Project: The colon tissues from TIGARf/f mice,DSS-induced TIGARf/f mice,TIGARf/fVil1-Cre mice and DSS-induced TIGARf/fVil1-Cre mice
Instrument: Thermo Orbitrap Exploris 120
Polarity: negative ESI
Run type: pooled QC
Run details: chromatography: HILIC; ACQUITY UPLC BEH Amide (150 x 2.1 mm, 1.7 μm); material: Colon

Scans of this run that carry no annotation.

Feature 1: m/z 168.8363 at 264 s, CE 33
168.7984 / 1
168.8362 / 100
168.8944 / 1
168.9903 / 1

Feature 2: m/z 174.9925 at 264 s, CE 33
59.0138 / 100
174.9932 / 44

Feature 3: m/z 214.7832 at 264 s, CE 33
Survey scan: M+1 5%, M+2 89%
61.9884 / 5
78.9189 / 42
80.9169 / 38
202.0788 / 100
203.0862 / 48
214.7832 / 90

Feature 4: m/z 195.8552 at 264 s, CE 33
61.9883 / 100
195.8552 / 30

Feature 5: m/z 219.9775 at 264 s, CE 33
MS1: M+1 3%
59.0139 / 8
61.9883 / 100
173.8828 / 9
202.0788 / 54
203.0863 / 30
219.9785 / 26

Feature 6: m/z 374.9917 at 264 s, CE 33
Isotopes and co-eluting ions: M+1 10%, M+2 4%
59.0139 / 53
174.9926 / 22
201.0707 / 6
202.0788 / 100
203.0864 / 48
217.0032 / 89
374.9918 / 72

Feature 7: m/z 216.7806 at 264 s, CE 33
59.0139 / 100
174.9926 / 32
202.0788 / 7

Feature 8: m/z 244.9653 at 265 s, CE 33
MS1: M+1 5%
59.0138 / 90
61.9884 / 5
106.9191 / 5
152.9117 / 4
198.9049 / 13
201.0708 / 6
202.0788 / 100
203.0868 / 47
244.9662 / 27

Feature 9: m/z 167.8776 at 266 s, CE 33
132.8679 / 100
167.8770 / 31

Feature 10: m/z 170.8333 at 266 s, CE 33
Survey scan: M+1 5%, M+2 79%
170.7953 / 1
170.8333 / 100
170.8915 / 1

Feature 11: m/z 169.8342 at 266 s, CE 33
85.0045 / 4
132.8678 / 32
134.8652 / 100
169.8338 / 63

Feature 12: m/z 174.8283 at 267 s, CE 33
59.0138 / 2
132.9821 / 1
174.8283 / 100

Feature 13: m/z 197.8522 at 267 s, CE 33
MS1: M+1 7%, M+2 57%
61.9883 / 100
197.8521 / 34

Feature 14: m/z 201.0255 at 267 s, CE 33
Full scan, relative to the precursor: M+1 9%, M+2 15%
59.0138 / 100
61.9883 / 22
159.0145 / 4
201.0254 / 59

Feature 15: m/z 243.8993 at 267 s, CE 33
59.0138 / 21
61.9884 / 100
197.9067 / 24
201.0714 / 5
202.0788 / 93
203.0868 / 47
243.8992 / 59

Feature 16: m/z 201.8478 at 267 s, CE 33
59.0138 / 20
61.9883 / 100
201.8476 / 34

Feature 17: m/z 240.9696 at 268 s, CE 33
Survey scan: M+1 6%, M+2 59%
59.0139 / 100
196.9805 / 6
202.0788 / 47
203.0865 / 23
240.9700 / 29

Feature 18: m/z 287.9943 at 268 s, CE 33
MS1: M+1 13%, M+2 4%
59.0138 / 64
202.0788 / 100
203.0867 / 49
287.9960 / 19

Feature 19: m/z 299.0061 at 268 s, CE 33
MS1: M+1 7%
59.0139 / 45
174.9927 / 14
202.0788 / 55
203.0868 / 26
217.0031 / 100

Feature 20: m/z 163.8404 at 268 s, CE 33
66.0097 / 5
81.1004 / 3
119.9521 / 3
163.8403 / 100

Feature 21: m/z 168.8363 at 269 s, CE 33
87.0088 / 1
168.8361 / 100

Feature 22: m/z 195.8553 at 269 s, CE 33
61.9883 / 100
195.8551 / 32

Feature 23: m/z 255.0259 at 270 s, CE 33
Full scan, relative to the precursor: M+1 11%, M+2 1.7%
118.0298 / 3
146.0248 / 16
162.0197 / 3
163.0274 / 3
164.0352 / 10
176.0228 / 34
202.0788 / 45
203.0862 / 21
208.0252 / 17
255.0258 / 100

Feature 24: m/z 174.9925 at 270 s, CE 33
59.0139 / 100
174.9919 / 66

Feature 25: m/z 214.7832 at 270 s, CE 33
61.9884 / 6
78.9189 / 38
80.9169 / 36
201.0707 / 5
202.0788 / 100
202.1032 / 5
203.0867 / 59
214.7833 / 90

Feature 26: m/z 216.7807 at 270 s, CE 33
59.0139 / 100
174.9925 / 31
202.0788 / 11
203.0867 / 5
216.7810 / 4

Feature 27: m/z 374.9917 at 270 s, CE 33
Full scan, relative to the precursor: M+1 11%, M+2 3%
59.0139 / 44
174.9922 / 16
201.0724 / 5
202.0788 / 100
203.0869 / 49
216.9770 / 4
217.0033 / 76
374.9930 / 49

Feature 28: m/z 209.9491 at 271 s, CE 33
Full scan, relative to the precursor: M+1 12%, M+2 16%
61.9884 / 100
152.0023 / 26
202.0788 / 21
203.0863 / 10
209.9488 / 73

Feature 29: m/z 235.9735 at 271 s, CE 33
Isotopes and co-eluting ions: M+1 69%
59.0138 / 100
191.9837 / 9
202.0788 / 33
203.0869 / 18
235.9737 / 32

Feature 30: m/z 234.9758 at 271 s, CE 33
59.0138 / 100
131.9726 / 5
175.9624 / 6
190.9860 / 5
202.0788 / 38
203.0863 / 19
234.9756 / 29

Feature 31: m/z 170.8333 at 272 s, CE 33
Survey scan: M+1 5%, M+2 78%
170.7944 / 1
170.8332 / 100
170.8923 / 1

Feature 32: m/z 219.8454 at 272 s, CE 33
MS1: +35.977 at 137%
59.0138 / 2
61.9883 / 4
160.8422 / 12
166.8660 / 3
184.8763 / 8
201.8351 / 2
202.0788 / 27
202.8869 / 4
203.0864 / 13
219.8452 / 100

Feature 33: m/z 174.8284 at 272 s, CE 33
59.0139 / 1
144.8661 / 1
174.8283 / 100

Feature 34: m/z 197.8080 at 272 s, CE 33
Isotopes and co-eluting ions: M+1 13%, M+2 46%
61.9883 / 6
160.8421 / 25
162.8391 / 70
197.8080 / 100

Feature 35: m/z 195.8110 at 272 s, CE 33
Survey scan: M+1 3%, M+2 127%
61.9884 / 10
160.8421 / 98
195.8110 / 100

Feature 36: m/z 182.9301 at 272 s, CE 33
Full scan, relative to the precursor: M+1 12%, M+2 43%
61.9884 / 100
182.9300 / 96

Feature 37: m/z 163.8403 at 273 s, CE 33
61.7817 / 52
61.9882 / 93
74.5106 / 59
88.8105 / 60
121.0295 / 88
129.8709 / 100
161.3275 / 65

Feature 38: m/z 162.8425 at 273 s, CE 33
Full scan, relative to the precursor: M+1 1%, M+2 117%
162.7953 / 1
162.8062 / 1
162.8416 / 100
162.8958 / 1
163.0393 / 1

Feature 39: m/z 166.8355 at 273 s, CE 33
68.9957 / 1
166.8355 / 100

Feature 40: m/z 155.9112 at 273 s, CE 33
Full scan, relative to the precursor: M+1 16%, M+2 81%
61.9883 / 80
155.9110 / 100

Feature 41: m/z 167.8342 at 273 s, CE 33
132.8678 / 20
167.8346 / 100

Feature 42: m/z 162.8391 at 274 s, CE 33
162.8062 / 1
162.8414 / 100
162.8957 / 1
163.0253 / 1

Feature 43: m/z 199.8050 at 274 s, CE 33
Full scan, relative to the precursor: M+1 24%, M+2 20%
162.8391 / 43
164.8362 / 41
199.8050 / 100

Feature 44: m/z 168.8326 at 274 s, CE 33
109.9013 / 1
126.9036 / 4
168.8359 / 100

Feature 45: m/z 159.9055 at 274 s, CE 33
61.9883 / 82
115.9229 / 4
116.9285 / 9
117.9285 / 7
133.0269 / 28
159.9052 / 100

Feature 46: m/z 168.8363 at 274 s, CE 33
109.9002 / 1
126.9035 / 4
168.8358 / 100

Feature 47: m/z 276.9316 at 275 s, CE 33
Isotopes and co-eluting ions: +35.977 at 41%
202.0788 / 100
203.0866 / 50
241.0025 / 6
258.9215 / 9
276.9321 / 31

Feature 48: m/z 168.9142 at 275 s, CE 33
109.9009 / 9
126.9037 / 53
168.9143 / 100

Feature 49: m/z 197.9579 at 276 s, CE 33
160.8421 / 37
162.8391 / 100
197.9579 / 22

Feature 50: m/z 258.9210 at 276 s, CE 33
202.0788 / 100
203.0863 / 44
214.9144 / 32
222.8426 / 6
240.9100 / 19
258.9209 / 32

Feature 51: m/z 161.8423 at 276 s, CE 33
61.9883 / 20
79.0223 / 2
84.0224 / 2
115.9211 / 2
116.9173 / 2
117.9289 / 6
120.0314 / 2
161.8422 / 100

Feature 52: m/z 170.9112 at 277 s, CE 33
170.7944 / 1
170.8331 / 100
170.8936 / 1
170.9114 / 1

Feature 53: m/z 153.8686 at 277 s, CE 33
56.9473 / 1
118.9003 / 1
153.8686 / 100

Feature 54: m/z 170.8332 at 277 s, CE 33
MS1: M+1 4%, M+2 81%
170.8332 / 100

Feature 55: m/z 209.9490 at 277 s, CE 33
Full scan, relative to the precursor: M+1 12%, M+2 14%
61.9883 / 89
202.0788 / 15
203.0865 / 6
209.9490 / 100

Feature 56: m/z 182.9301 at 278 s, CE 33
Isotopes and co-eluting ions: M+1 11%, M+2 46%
61.9884 / 86
182.9301 / 100

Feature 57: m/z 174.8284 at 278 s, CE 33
59.0138 / 1
174.8283 / 100

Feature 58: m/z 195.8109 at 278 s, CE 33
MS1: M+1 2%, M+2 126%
61.9884 / 100
160.8422 / 74
195.8110 / 85

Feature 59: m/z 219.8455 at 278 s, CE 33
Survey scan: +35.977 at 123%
61.9884 / 24
127.8895 / 3
160.8421 / 6
166.8666 / 2
173.8824 / 10
184.8763 / 5
202.0788 / 25
202.8875 / 3
203.0873 / 12
219.8455 / 100

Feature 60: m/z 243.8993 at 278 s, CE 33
59.0139 / 5
61.9884 / 100
197.9065 / 22
202.0788 / 22
203.0866 / 11
243.8999 / 72

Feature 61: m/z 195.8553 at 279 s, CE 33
61.9884 / 100
160.8421 / 17
195.8553 / 30

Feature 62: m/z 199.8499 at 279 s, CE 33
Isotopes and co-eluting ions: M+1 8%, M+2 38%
61.9883 / 100
162.8390 / 6
164.8360 / 5
199.8497 / 35

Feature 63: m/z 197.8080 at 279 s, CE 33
61.9884 / 100
162.8392 / 8
197.8083 / 14

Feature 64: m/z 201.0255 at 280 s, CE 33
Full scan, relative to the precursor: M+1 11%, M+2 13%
59.0138 / 100
61.9883 / 30
157.0352 / 5
201.0254 / 58

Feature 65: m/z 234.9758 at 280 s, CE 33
59.0138 / 100
131.9727 / 6
175.9615 / 5
190.9857 / 4
202.0788 / 33
203.0869 / 17
234.9757 / 31

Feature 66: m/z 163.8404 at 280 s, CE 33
72.3193 / 1
103.0429 / 2
137.8800 / 1
163.8403 / 100

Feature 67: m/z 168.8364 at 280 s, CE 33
168.7984 / 1
168.8362 / 100
168.8941 / 1
168.9896 / 1

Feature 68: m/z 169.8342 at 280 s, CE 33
132.8679 / 33
134.8654 / 100
169.8341 / 66

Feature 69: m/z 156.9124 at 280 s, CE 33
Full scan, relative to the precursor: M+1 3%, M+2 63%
59.0139 / 31
112.9225 / 100
156.9123 / 27

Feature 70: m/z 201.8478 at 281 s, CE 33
59.0138 / 17
61.9883 / 100
201.8477 / 33

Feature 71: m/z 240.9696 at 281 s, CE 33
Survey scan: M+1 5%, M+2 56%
59.0138 / 100
196.9801 / 5
202.0788 / 44
203.0863 / 21
240.9695 / 30

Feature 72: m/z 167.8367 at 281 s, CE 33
132.8680 / 100
167.8362 / 65

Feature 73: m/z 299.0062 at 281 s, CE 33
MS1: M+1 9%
59.0139 / 42
174.9926 / 14
202.0788 / 54
203.0866 / 23
217.0031 / 100

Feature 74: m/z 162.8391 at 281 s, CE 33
61.9885 / 7
118.9927 / 28
162.8392 / 100

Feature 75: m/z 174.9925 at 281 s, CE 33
59.0138 / 100
174.9916 / 69

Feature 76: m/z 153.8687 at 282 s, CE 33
61.9884 / 63
103.9767 / 45
111.9800 / 22
124.0152 / 23
153.8688 / 100

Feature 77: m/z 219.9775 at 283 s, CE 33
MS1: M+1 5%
59.0140 / 8
61.9883 / 100
202.0788 / 70
203.0860 / 31
219.9781 / 21

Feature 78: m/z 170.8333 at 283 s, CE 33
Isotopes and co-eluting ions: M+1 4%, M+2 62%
78.0509 / 5
144.0460 / 7
170.8330 / 100

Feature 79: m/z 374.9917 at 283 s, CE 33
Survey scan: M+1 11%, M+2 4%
59.0139 / 43
174.9927 / 19
202.0788 / 100
203.0870 / 50
217.0032 / 74
374.9924 / 52

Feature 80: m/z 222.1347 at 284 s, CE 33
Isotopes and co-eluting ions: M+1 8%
59.0138 / 100
202.0788 / 42
203.0874 / 18

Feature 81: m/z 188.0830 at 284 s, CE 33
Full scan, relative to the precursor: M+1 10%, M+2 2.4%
83.9533 / 17
141.8683 / 29
146.0493 / 24
158.0487 / 23
188.0828 / 100

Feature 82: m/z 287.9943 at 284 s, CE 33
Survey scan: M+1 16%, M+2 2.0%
59.0138 / 75
202.0537 / 4
202.0788 / 100
203.0866 / 50
203.9733 / 7
227.9733 / 7
287.9956 / 23

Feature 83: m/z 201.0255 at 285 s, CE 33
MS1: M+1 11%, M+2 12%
59.0139 / 100
61.9884 / 13
157.0360 / 5
201.0258 / 62

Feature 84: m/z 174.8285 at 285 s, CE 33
59.0139 / 2
132.9815 / 1
174.8284 / 100

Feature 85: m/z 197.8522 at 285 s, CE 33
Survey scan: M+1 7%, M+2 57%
61.9884 / 100
197.8523 / 33

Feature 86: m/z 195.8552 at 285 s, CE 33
61.9884 / 100
195.8553 / 31

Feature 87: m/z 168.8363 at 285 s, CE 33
168.7984 / 1
168.8364 / 100
168.9895 / 1

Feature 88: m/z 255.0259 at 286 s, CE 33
201.0706 / 7
202.0568 / 8
202.0788 / 100
203.0861 / 55
255.0245 / 6

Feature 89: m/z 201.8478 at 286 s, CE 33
59.0138 / 20
61.9884 / 100
201.8479 / 34

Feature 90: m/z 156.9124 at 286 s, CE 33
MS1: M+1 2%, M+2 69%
59.0138 / 72
112.9225 / 100
156.9124 / 25

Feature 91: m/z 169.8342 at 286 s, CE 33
85.0044 / 8
132.8681 / 32
134.8654 / 100
169.8341 / 72

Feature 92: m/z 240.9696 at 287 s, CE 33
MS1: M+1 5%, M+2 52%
59.0138 / 100
196.9797 / 7
202.0788 / 31
203.0862 / 15
240.9693 / 29

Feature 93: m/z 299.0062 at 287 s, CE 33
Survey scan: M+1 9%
59.0139 / 46
174.9928 / 15
202.0788 / 40
203.0861 / 17
217.0031 / 100

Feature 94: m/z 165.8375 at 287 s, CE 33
61.7646 / 5
71.2246 / 6
165.8374 / 100

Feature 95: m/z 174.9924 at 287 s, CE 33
59.0138 / 100
174.9943 / 38

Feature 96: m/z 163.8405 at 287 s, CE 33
62.6375 / 5
71.4184 / 5
75.6042 / 5
75.8877 / 5
163.8405 / 100

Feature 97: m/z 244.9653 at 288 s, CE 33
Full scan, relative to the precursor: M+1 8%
59.0139 / 100
61.9885 / 7
200.9753 / 7
201.0719 / 4
202.0788 / 93
203.0868 / 44
244.9640 / 32

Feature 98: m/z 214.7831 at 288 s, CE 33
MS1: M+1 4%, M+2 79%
78.9188 / 40
80.9167 / 30
201.0715 / 6
202.0788 / 100
203.0861 / 45
214.7834 / 76

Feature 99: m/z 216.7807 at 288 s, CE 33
59.0138 / 100
174.9924 / 31
202.0788 / 7
203.0863 / 4

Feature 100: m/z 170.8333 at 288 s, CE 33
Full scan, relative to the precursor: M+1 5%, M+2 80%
170.7952 / 1
170.8333 / 100
170.8916 / 1
